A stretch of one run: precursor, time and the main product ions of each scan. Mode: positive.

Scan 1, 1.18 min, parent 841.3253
253.1331:4%
533.2065:20%
763.3462:14%
841.3252:100%

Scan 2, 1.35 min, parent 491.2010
91.0534:3%
114.0368:20%
144.0653:9%
160.0424:100%
162.0757:19%
176.0703:21%
187.1077:5%
217.0649:19%
241.1176:4%
271.1286:12%
289.1405:20%
307.1495:14%
335.1072:7%
482.1966:6%
491.2004:26%

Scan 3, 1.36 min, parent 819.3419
97.0270:2%
114.0375:2%
144.0653:8%
160.0422:35%
162.0758:36%
163.1073:66%
176.0702:38%
193.0965:17%
217.0642:7%
271.1289:6%
289.1393:21%
307.1503:7%
335.1058:16%
337.1393:8%
450.2095:2%
819.3423:100%

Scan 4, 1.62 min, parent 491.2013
85.0267:4%
114.0366:18%
144.0652:8%
160.0422:100%
162.0760:16%
176.0702:15%
271.1287:7%
289.1396:11%
335.1088:6%
411.6836:5%
491.2013:20%

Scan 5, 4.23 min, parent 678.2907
147.0913:100%
359.1002:18%
456.7250:3%
678.2906:54%

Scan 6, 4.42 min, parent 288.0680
74.0048:6%
114.0366:41%
120.0106:18%
122.0268:12%
151.9829:20%
160.0421:100%
176.0703:11%
217.0648:11%
241.0311:31%

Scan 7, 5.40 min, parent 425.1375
87.0252:5%
91.0533:20%
114.0363:25%
160.0420:100%
176.0708:15%
202.0318:7%
217.0632:22%
335.1049:14%
425.1370:13%

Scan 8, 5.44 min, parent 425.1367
70.0640:6%
91.0531:18%
114.0363:27%
160.0420:100%
176.0700:10%
202.0312:7%
217.0636:23%
335.1057:15%
425.1366:16%

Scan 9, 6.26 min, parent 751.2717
230.0790:4%
311.1372:55%
385.1466:29%
389.1136:100%

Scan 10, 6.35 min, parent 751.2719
230.0792:6%
281.0991:4%
311.1365:61%
385.1469:57%
389.1142:100%

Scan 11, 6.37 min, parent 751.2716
230.0786:5%
311.1363:55%
385.1467:60%
389.1141:100%

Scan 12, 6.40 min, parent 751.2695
213.0732:5%
311.1364:52%
385.1469:100%
389.1136:93%

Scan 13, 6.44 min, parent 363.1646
70.0640:7%
91.0532:26%
114.0365:26%
160.0420:100%
172.0427:5%
202.0313:12%
217.0636:25%
335.1053:25%

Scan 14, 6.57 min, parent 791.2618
114.0362:4%
160.0420:100%
176.0700:10%
217.0637:22%
335.1053:25%
367.1318:26%
425.1375:77%

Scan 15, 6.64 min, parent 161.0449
70.0638:5%
87.0258:20%
114.0368:100%
161.0460:5%

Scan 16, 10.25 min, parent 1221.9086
86.0959:37%
102.0541:50%
138.0552:42%
204.0857:60%
241.0819:56%
259.0932:50%
312.1196:96%
329.1833:44%
379.1610:44%
441.1635:100%

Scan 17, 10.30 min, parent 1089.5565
86.0957:59%
120.0801:88%
136.0755:33%
173.1278:42%
201.1233:50%
216.0975:100%
241.0818:46%
259.0917:53%
288.1547:62%
312.1193:80%
315.1667:38%
441.1644:55%
1074.7994:30%
1087.6833:44%

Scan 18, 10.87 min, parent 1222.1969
441.1623:9%
1222.1978:100%

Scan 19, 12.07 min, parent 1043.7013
104.1063:58%
184.0730:78%
258.1090:2%
504.3452:7%
522.3560:100%
1043.7035:75%

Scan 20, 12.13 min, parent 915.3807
86.0956:2%
195.0628:3%
281.0997:13%
295.1150:7%
367.1365:15%
381.1520:11%
385.1470:8%
453.1728:9%
467.1896:14%
471.1841:9%
539.2097:3%
553.2253:11%
557.2207:8%
639.2618:6%
643.2573:5%
725.2983:4%
811.3359:2%
915.3813:100%

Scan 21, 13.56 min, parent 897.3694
195.0622:7%
281.0993:24%
367.1370:21%
453.1739:16%
553.2286:10%
639.2610:5%
897.3727:100%

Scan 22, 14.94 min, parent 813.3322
69.0318:3%
184.0726:93%
813.3318:100%

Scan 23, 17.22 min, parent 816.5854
86.0956:13%
184.0732:100%
757.5135:5%
816.5864:47%

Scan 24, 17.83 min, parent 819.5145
86.0954:4%
184.0728:100%
429.2387:61%
817.5891:4%

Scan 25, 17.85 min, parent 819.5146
86.0957:4%
184.0727:100%
429.2396:52%
817.5895:4%

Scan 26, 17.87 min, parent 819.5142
86.0953:5%
184.0725:100%
429.2390:49%
816.5858:4%

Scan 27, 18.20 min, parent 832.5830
184.0728:100%
832.5808:33%

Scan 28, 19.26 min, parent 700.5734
86.0957:4%
184.0727:100%
264.2683:38%
682.5614:9%

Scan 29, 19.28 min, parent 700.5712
86.0953:4%
184.0729:100%
264.2684:24%
520.5080:4%
682.5588:6%

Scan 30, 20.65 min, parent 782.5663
86.0957:19%
109.1004:3%
146.9816:100%
184.0735:50%
239.2372:3%
577.5193:6%
599.4998:6%
782.5673:50%

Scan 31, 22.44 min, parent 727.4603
184.0726:16%
542.4922:4%
685.4354:100%
725.5540:13%

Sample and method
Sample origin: Mus musculus
Mass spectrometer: impact II
Preparation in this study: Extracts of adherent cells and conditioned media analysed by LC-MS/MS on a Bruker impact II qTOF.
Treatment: exposed to B. thailandensis
Material: cells
Strain: LA-4
Time: 3 h post exposure
Data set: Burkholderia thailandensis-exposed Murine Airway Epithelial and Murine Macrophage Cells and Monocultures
